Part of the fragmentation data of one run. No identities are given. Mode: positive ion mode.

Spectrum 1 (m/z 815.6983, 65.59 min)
#	m/z	relative abundance
1	184.0073	1000
2	798.7743	304
3	184.9987	157
4	675.6843	146

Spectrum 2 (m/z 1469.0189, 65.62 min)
#	m/z	relative abundance
1	1451.2081	1000
2	895.6901	503
3	869.7538	463
4	897.5746	385
5	863.7850	377
6	1431.1855	312
7	573.5905	270
8	853.9106	200
9	1394.3303	191
10	1192.3182	190
11	871.7367	186
12	1434.6377	182
13	1270.9714	154
14	844.6741	149
15	851.6853	148
16	599.5209	134
17	896.5625	130
18	1237.7875	129
19	1131.1331	127
20	1185.9325	126
21	662.6240	126
22	1410.1974	124
23	1318.3486	118
24	1322.3170	118
25	1000.6521	114
26	1416.1434	113
27	1298.2970	111
28	877.6058	110
29	892.6614	109
30	899.1588	107
31	1296.7975	104
32	1197.2328	96
33	1034.7147	93
34	866.6993	92
35	625.6793	92
36	778.3290	88

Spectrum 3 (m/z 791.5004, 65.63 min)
#	m/z	relative abundance
1	436.4803	1000
2	418.4828	482
3	651.6537	455
4	607.6497	374
5	775.0363	346
6	668.7051	321
7	435.4616	304
8	775.6400	248
9	321.9843	220
10	184.0047	182
11	417.4697	146
12	773.9326	113
13	606.6786	86
14	612.6797	70
15	323.0252	67
16	560.6829	49
17	605.6155	36
18	749.6609	36
19	733.6809	32
20	264.2565	30
21	732.7412	27
22	520.7498	26
23	630.7505	25
24	185.0617	24
25	762.6125	21
26	650.7507	21

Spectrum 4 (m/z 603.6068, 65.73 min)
#	m/z	relative abundance
1	585.7043	1000
2	477.5478	141
3	519.6133	130
4	505.5842	122
5	463.5169	121
6	252.2729	120
7	449.4926	118
8	421.4575	117
9	435.4856	113
10	407.4332	111
11	567.6749	103
12	393.4325	96
13	379.3986	89
14	533.6151	87
15	365.4495	78
16	337.3038	77
17	253.2545	72
18	547.6700	70
19	351.3635	70
20	323.2927	65
21	309.3036	54
22	295.2633	51
23	281.3117	51
24	545.6497	46
25	586.6580	46
26	487.5381	45
27	557.7543	42
28	267.2351	41
29	501.5741	40
30	459.5051	37
31	571.6709	36
32	584.6893	34
33	375.4157	33
34	431.4965	33
35	265.2518	32
36	333.3414	31

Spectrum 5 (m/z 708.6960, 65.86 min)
#	m/z	relative abundance
1	650.7329	1000
2	691.7784	700
3	690.7625	606
4	632.7415	500
5	652.7155	358
6	651.6036	245
7	409.3826	227
8	673.8580	203
9	621.8776	159
10	689.8566	132
11	603.7032	122
12	183.9960	120
13	645.7592	98
14	411.4127	86
15	663.2209	79
16	673.0540	69
17	649.0492	65
18	620.7444	54
19	581.5580	54
20	676.8899	51
21	424.4325	49
22	577.7990	46
23	655.2885	38
24	437.4854	37
25	633.4813	37
26	561.8127	34
27	647.0613	34
28	553.6467	32
29	506.3011	31
30	604.6833	31
31	185.1012	30
32	547.7311	30
33	671.7167	30
34	365.3854	29
35	683.8162	29
36	627.7474	28

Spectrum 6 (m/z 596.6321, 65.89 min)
#	m/z	relative abundance
1	579.6931	1000
2	578.7543	848
3	296.3178	705
4	268.2679	535
5	267.2579	487
6	295.3041	451
7	324.3381	437
8	201.1501	366
9	297.3191	309
10	561.7161	230
11	577.9987	225
12	269.2397	191
13	560.8541	173
14	239.2208	169
15	325.4030	150
16	300.3235	122
17	173.0385	122
18	543.7108	71
19	521.7072	66

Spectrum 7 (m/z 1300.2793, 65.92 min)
#	m/z	relative abundance
1	1282.3633	1000
2	691.5936	630
3	1241.0660	414
4	673.6135	394
5	675.5599	371
6	648.4548	356
7	601.7159	355
8	714.0179	348
9	1106.1318	341
10	1242.3805	317
11	723.4837	306
12	688.8255	301
13	1004.2578	296
14	1179.1713	290
15	678.6499	277
16	1076.0753	249
17	433.7787	238
18	1212.3417	236
19	913.9487	231
20	474.5412	224
21	633.6688	218
22	1052.0781	217
23	734.5601	211
24	791.1292	205
25	1267.2611	201
26	1207.2076	194
27	649.6191	184
28	1094.5299	182
29	1198.2354	182
30	1014.9548	172
31	415.4326	172
32	1285.9341	171
33	987.9753	169
34	670.6301	167
35	622.8004	166
36	695.9504	166

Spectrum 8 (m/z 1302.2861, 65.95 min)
#	m/z	relative abundance
1	1284.3140	1000
2	1242.3220	458
3	1285.2957	425
4	697.7195	244
5	694.8748	219
6	675.6394	189
7	1270.0953	186
8	667.6217	179
9	668.5429	165
10	848.0537	161
11	671.5322	158
12	695.7939	153
13	676.4586	150
14	693.5887	150
15	673.6750	138
16	1107.1731	136
17	1244.3329	132
18	933.7839	127
19	692.6201	127
20	573.6219	123
21	1202.8893	118
22	1152.5414	115
23	741.8210	114
24	1020.0085	112
25	677.6105	111
26	1057.4078	110
27	935.0975	107
28	1201.2224	107
29	647.7736	102
30	960.5817	99
31	1283.2161	99
32	721.5977	99
33	906.7175	98
34	727.9049	98
35	1064.2921	97
36	728.7754	95

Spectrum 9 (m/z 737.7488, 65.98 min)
#	m/z	relative abundance
1	719.7595	1000
2	681.6597	639
3	720.8666	495
4	702.6912	485
5	679.8503	216
6	650.7811	113
7	701.8346	108
8	677.7242	104
9	632.8185	100
10	413.3959	74
11	613.7750	67
12	709.9535	65
13	693.7582	59
14	639.7061	53
15	682.6112	52
16	184.1500	52
17	606.7764	51
18	453.5349	49
19	661.7970	48
20	709.0890	48
21	683.9546	44
22	673.7756	44
23	481.4561	39
24	705.9167	37
25	707.8671	37
26	680.8038	35
27	611.9371	34
28	678.6617	34
29	674.8419	32
30	637.8359	32
31	703.7609	31
32	186.1472	29
33	663.5466	29
34	452.5184	28
35	541.8967	27
36	426.4530	24

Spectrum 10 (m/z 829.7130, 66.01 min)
#	m/z	relative abundance
1	184.0079	1000
2	811.7991	432
3	688.7246	288

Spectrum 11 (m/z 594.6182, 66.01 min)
#	m/z	relative abundance
1	295.3279	1000
2	267.2764	886
3	323.3743	620
4	239.2520	407
5	576.7267	297
6	328.3921	203
7	309.3512	138
8	300.3282	138
9	356.4388	127
10	577.6679	112
11	310.3637	107
12	272.3047	71
13	270.3153	59
14	327.3672	51
15	481.5830	34
16	268.1296	31
17	534.6500	29
18	559.7025	29
19	575.6842	27
20	480.7041	27
21	311.3240	26
22	326.3994	21
23	242.3024	20

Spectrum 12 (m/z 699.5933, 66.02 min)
#	m/z	relative abundance
1	429.3727	1000
2	681.7136	456
3	357.3282	445
4	375.3289	133
5	680.9856	48
6	269.2831	48
7	447.3513	36
8	385.3281	25

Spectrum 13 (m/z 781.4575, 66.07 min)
#	m/z	relative abundance
1	407.4479	1000
2	764.4763	324
3	340.0997	166
4	763.2618	58
5	408.3931	21

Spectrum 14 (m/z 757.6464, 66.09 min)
#	m/z	relative abundance
1	739.8065	1000
2	699.7545	519
3	738.7361	233
4	698.7145	136
5	697.7020	125
6	721.7869	120
7	672.8190	113
8	616.7081	96
9	740.7181	88
10	644.6962	85
11	640.8202	76
12	645.6957	74
13	503.0154	71
14	626.7455	66
15	184.0244	61
16	711.9093	60
17	725.8640	56
18	281.0944	52
19	701.7775	51
20	490.4762	46
21	505.3712	43
22	659.6676	37
23	715.9097	33
24	429.1954	33
25	669.8361	32
26	625.8662	32
27	417.4286	26
28	475.5094	24
29	627.7208	24
30	681.8030	24
31	724.9752	23
32	449.4685	22
33	657.8147	22
34	683.7496	22
35	727.4987	21
36	185.0716	21

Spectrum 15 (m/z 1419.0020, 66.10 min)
#	m/z	relative abundance
1	1401.1519	1000
2	1401.8960	660
3	1359.3381	426
4	1154.7524	389
5	865.2548	342
6	872.7726	298
7	1383.1671	283
8	1384.3568	281
9	523.6479	247
10	952.9315	220
11	810.6478	214
12	768.7806	213
13	702.7060	207
14	1389.1957	206
15	800.8716	198
16	750.8580	197
17	1136.0885	197
18	811.8145	184
19	674.5184	183
20	574.4805	182
21	1138.3020	176
22	1089.3617	173
23	843.5228	172
24	635.7030	170
25	1098.3538	169
26	814.9169	169
27	1081.2891	166
28	1096.6232	162
29	1273.5370	162
30	870.2180	157
31	735.7112	155
32	782.4803	148
33	1204.3799	144
34	850.9513	140
35	1054.0848	139
36	1027.3271	138

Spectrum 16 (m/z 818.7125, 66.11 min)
#	m/z	relative abundance
1	184.0679	1000
2	800.9001	285
3	185.0569	192
4	677.7606	88
5	186.0715	63
6	800.0787	37
7	801.8802	31
8	759.8114	26
9	633.7383	25
10	676.7896	25

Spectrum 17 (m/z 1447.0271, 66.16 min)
#	m/z	relative abundance
1	853.6847	1000
2	871.6107	559
3	872.6227	558
4	849.6245	466
5	1428.5985	451
6	900.7155	426
7	854.6259	370
8	1430.4840	346
9	1429.6542	345
10	874.6149	340
11	845.5552	291
12	1403.5442	290
13	797.6721	285
14	851.6765	283
15	880.7002	265
16	848.7675	261
17	1046.8217	248
18	1411.6428	241
19	820.9458	232
20	823.8217	230
21	844.6688	230
22	1192.8582	216
23	822.6802	209
24	1323.2473	202
25	847.7479	201
26	766.9185	199
27	821.7271	198
28	838.8334	197
29	829.5978	195
30	843.6298	195
31	840.7990	186
32	600.7076	181
33	1107.3934	179
34	518.8583	178
35	1359.4663	178
36	575.8379	173

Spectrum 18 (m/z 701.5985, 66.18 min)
#	m/z	relative abundance
1	683.7340	1000
2	430.3965	863
3	431.3682	781
4	682.7601	639
5	429.3452	477
6	358.3571	432
7	359.3516	302
8	357.3544	294
9	376.4499	134
10	375.3179	110
11	377.3766	105
12	682.0910	78
13	269.2783	59
14	684.8015	40
15	432.0186	40
16	641.8380	34
17	642.8727	32
18	643.8256	26
19	449.5030	24
20	386.4637	22
21	385.4751	22

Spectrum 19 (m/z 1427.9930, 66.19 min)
#	m/z	relative abundance
1	851.5656	1000
2	1410.4856	838
3	1409.7860	651
4	879.6744	417
5	825.7235	391
6	1090.0466	379
7	826.6823	372
8	963.8488	334
9	850.5923	326
10	845.7495	321
11	1254.4485	317
12	878.5914	299
13	777.7365	266
14	853.7720	262
15	550.7452	258
16	1126.4500	252
17	792.9236	244
18	823.6161	242
19	1132.0266	233
20	575.6202	232
21	1391.4609	232
22	1367.4656	218
23	1392.6852	213
24	1142.3020	211
25	866.4808	206
26	1084.3667	204
27	649.5974	203
28	818.9254	201
29	934.0549	201
30	867.5880	200
31	1411.4578	195
32	1152.2369	193
33	1387.1395	186
34	852.5228	181
35	1296.1564	180
36	1129.0360	179

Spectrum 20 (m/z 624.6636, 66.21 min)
#	m/z	relative abundance
1	606.8474	1000
2	605.8454	512
3	301.2758	93
4	588.7784	81
5	325.4010	71

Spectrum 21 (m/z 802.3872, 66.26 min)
#	m/z	relative abundance
1	184.0547	1000
2	661.7471	702
3	784.8884	254
4	783.9684	248
5	743.8657	47
6	185.0367	41
7	742.9136	37
8	744.8562	28
9	759.1322	28
10	785.9148	25
11	759.9246	23
12	767.8289	21

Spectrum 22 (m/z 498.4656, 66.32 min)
#	m/z	relative abundance
1	498.4659	1000
2	479.5389	6
3	269.3031	6
4	268.2997	5

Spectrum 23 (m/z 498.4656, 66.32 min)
#	m/z	relative abundance
1	479.6684	1000
2	480.5526	472
3	481.5789	246

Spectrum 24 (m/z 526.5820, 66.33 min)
#	m/z	relative abundance
1	526.5823	1000
2	297.3344	430
3	269.3029	392
4	268.2998	319
5	296.3310	272
6	507.5688	254
7	508.5719	119
8	298.3377	83
9	270.3065	67
10	301.3290	48
11	273.2979	42
12	272.2945	40
13	300.3257	33
14	283.3185	17
15	353.3968	16
16	212.2370	14
17	255.2875	14
18	282.3153	14
19	254.2841	11
20	213.2405	10

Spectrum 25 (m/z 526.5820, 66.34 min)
#	m/z	relative abundance
1	507.9036	1000
2	508.8406	57

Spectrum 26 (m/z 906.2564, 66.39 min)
#	m/z	relative abundance
1	355.0694	1000
2	359.0282	858
3	221.0839	567
4	299.0614	530
5	149.0447	468
6	341.0174	450
7	225.0426	421
8	239.0944	347
9	429.0883	343
10	285.0092	314
11	281.0508	301
12	415.0360	183
13	184.0730	177
14	167.0552	139
15	400.9842	134
16	344.9759	95
17	418.9948	90
18	475.0022	54
19	295.1026	52
20	266.9985	36
21	489.0544	34
22	147.0654	29
23	207.0312	29
24	326.9648	21
25	223.0632	20

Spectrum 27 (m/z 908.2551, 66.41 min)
#	m/z	relative abundance
1	355.0692	1000
2	359.0280	963
3	149.0445	892
4	221.0837	873
5	299.0611	699
6	225.0423	694
7	357.0669	550
8	361.0251	538
9	239.0942	505
10	356.0696	474
11	341.0171	470
12	285.0091	469
13	360.0284	436
14	281.0507	391
15	167.0551	261
16	301.0583	235
17	300.0613	232
18	342.0171	228
19	343.0158	223
20	431.0864	219
21	429.0878	208
22	184.0730	203
23	222.0841	189
24	223.0799	166
25	415.0356	163
26	282.0509	150
27	430.0887	149
28	286.0090	148
29	287.0060	148
30	226.0424	147
31	417.0337	137
32	240.0952	129
33	283.0477	126
34	227.0382	124
35	402.9817	108
36	400.9844	107

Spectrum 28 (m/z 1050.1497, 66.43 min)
#	m/z	relative abundance
1	525.5786	1000
2	526.5821	514
3	524.5752	513
4	268.2994	21
5	296.3305	20

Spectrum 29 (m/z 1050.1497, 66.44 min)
#	m/z	relative abundance
1	525.7126	1000
2	524.7967	585
3	526.6470	462

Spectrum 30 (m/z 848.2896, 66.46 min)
#	m/z	relative abundance
1	184.0730	1000
2	221.0838	796
3	225.0424	771
4	149.0446	572
5	239.0943	526
6	299.0612	295
7	295.1024	205
8	281.0506	204
9	222.0842	181
10	226.0424	175
11	167.0550	163
12	227.0379	156
13	223.0798	145
14	240.0948	125
15	241.0910	119
16	300.0615	114
17	301.0585	113
18	185.0763	110
19	355.0683	80
20	282.0512	72
21	297.1009	71
22	283.0482	70
23	151.0411	65
24	296.1031	61
25	369.1217	52
26	357.0670	50
27	207.0313	46
28	150.0433	36
29	209.0121	36
30	371.1181	29
31	356.0717	29
32	313.1133	27
33	147.0656	25
34	124.9996	25
35	186.0764	24
36	359.0299	22

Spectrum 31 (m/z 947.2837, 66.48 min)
#	m/z	relative abundance
1	928.9778	1000
2	929.9747	750
3	886.9358	298
4	912.0310	265
5	888.9186	230
6	911.1072	225
7	897.9185	170
8	887.8977	151
9	901.9597	120
10	913.0786	97
11	914.8890	90
12	879.8971	78
13	870.9792	76
14	903.1710	75
15	804.8329	69
16	891.8412	68
17	910.0126	68
18	603.7419	64
19	776.1960	62
20	812.9366	61
21	797.8206	61
22	915.8368	60
23	853.3116	58
24	873.9866	55
25	861.9913	55
26	662.7157	55
27	439.4470	55
28	664.0179	54
29	440.3419	54
30	816.8661	53
31	468.5576	53
32	703.7137	50
33	649.6761	48
34	799.5745	48
35	860.7290	48
36	648.7054	48

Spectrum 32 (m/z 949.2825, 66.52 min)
#	m/z	relative abundance
1	184.0727	1000
2	185.0760	204
3	186.0758	52
4	393.2847	41
5	559.6125	39
6	124.9982	37
7	320.6840	36
8	117.8597	36
9	271.8502	35
10	422.4502	35
11	264.2655	34
12	382.7429	34
13	126.0278	34
14	128.1512	32
15	167.0333	32
16	120.9298	32
17	155.1941	27

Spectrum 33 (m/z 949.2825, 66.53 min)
#	m/z	relative abundance
1	930.9711	1000
2	931.9583	991
3	914.0143	664
4	890.8728	328
5	889.8779	232
6	881.8113	175
7	888.9374	156
8	932.8387	156
9	917.3376	138
10	918.1747	137
11	865.0131	136
12	913.1639	135
13	743.7711	122
14	649.6209	107
15	861.9274	107
16	891.9182	101
17	677.7251	101
18	853.9570	80
19	864.0037	78
20	591.5023	75
21	875.6228	70
22	877.2501	70
23	611.5947	67
24	265.2812	67
25	817.7905	66
26	764.7496	66
27	584.6492	64
28	914.9980	64
29	631.7368	63
30	894.0800	62
31	579.7242	62
32	268.3050	60
33	899.8103	59
34	860.3990	58
35	585.6091	57
36	872.2708	57

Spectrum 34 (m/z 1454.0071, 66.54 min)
#	m/z	relative abundance
1	879.6274	1000
2	851.6520	914
3	850.6595	861
4	877.7164	825
5	849.6024	700
6	1436.3496	644
7	575.7242	555
8	865.5327	449
9	852.6060	408
10	876.6370	346
11	878.6066	337
12	1435.4058	266
13	576.7806	264
14	577.6130	249
15	604.8660	233
16	891.7125	229
17	875.7515	197
18	574.6957	173
19	846.6150	169
20	1393.9907	165
21	1197.6991	162
22	813.6951	161
23	847.8252	158
24	773.7960	152
25	1422.2922	152
26	1208.2172	147
27	880.8005	144
28	861.6565	142
29	1377.9059	131
30	842.8667	125
31	830.0234	124
32	874.6296	122
33	638.4569	118
34	1393.3215	117
35	881.7112	116
36	603.7178	116

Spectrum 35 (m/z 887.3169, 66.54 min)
#	m/z	relative abundance
1	184.0729	1000
2	123.1165	141
3	109.1010	126
4	868.8927	113
5	192.8443	69
6	106.8846	69
7	584.1320	66
8	123.0796	63
9	95.0856	60
10	199.9030	60
11	438.0008	56
12	175.8781	53
13	348.3489	52
14	852.7927	49
15	216.9537	48
16	209.7856	48
17	139.0318	46

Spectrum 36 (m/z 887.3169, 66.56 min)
#	m/z	relative abundance
1	869.0093	1000
2	869.9414	816
3	827.8787	293
4	827.0128	212
5	828.8748	164
6	851.0126	148
7	852.0189	109
8	829.9589	104
9	855.9774	102
10	871.0901	82
11	813.0648	81
12	617.7773	81
13	841.1444	71
14	841.9840	68
15	825.0994	67
16	701.7917	56
17	853.0880	55
18	855.1512	53
19	627.7604	52
20	845.0836	51
21	542.5852	45
22	603.5928	45
23	395.4107	44
24	843.1451	44
25	702.8728	44
26	799.3090	43
27	755.9612	42
28	619.5809	40
29	826.0138	40
30	605.7148	40
31	575.6125	38
32	799.9955	38
33	616.6721	37
34	613.6456	36
35	691.0601	36
36	774.9564	35

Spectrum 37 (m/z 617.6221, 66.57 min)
#	m/z	relative abundance
1	599.7502	1000
2	407.4448	144
3	351.3898	141
4	365.4111	136
5	393.4370	132
6	323.3549	128
7	337.3930	128
8	435.4933	127
9	309.3025	119
10	421.4937	116
11	267.2983	107
12	379.4367	105
13	533.5973	103
14	281.2881	102
15	253.2723	95
16	295.3029	94
17	571.7526	91
18	547.6406	83
19	477.5356	81
20	463.5203	80
21	561.7995	75
22	505.6174	73
23	239.2455	67
24	581.7467	65
25	519.6676	64
26	225.2095	61
27	266.3277	58
28	559.6903	51
29	211.2196	50
30	543.7080	49
31	600.7252	44
32	197.1962	43
33	361.3980	39
34	183.0948	38
35	207.1923	38
36	179.1739	38

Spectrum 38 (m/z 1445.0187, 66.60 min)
#	m/z	relative abundance
1	868.7854	1000
2	836.6833	943
3	871.7258	860
4	1393.8699	782
5	862.6768	709
6	872.7183	700
7	853.6362	693
8	820.9569	688
9	806.7622	644
10	871.0111	589
11	1383.4250	548
12	1427.7511	498
13	1421.3396	489
14	881.2832	482
15	921.2098	474
16	833.6938	445
17	840.7719	444
18	1265.2313	439
19	698.4869	435
20	598.8461	399
21	892.5840	396
22	1362.6013	396
23	1271.0724	368
24	894.6721	366
25	1426.7208	365
26	523.6032	351
27	866.7456	347
28	847.8241	337
29	1385.6594	331
30	728.6915	318
31	842.7933	316
32	1306.6930	309
33	1398.7699	303
34	1332.4919	301
35	878.1649	296
36	895.6415	296

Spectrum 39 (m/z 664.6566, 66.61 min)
#	m/z	relative abundance
1	608.4926	1000
2	646.7416	349
3	552.4213	117
4	607.5950	112
5	629.7237	105
6	647.6567	82
7	551.4556	37
8	606.8196	27

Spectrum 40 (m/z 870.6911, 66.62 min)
#	m/z	relative abundance
1	184.0256	1000
2	852.9453	307
3	852.0082	147
4	685.8256	95
5	827.7144	89
6	811.7554	70
7	811.0123	52
8	812.9581	45
9	729.7373	40
10	853.9592	38
11	184.8367	38
12	757.7629	34
13	504.5372	30
14	826.5161	29
15	838.9156	28
16	476.4762	24
17	834.9242	23
18	613.7500	23
19	606.5955	21

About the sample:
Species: Homo sapiens
MS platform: LTQ Orbitrap Velos
Material: primary lung fibroblasts
Time: 24 h
Treatment: mock infection (control)
Method: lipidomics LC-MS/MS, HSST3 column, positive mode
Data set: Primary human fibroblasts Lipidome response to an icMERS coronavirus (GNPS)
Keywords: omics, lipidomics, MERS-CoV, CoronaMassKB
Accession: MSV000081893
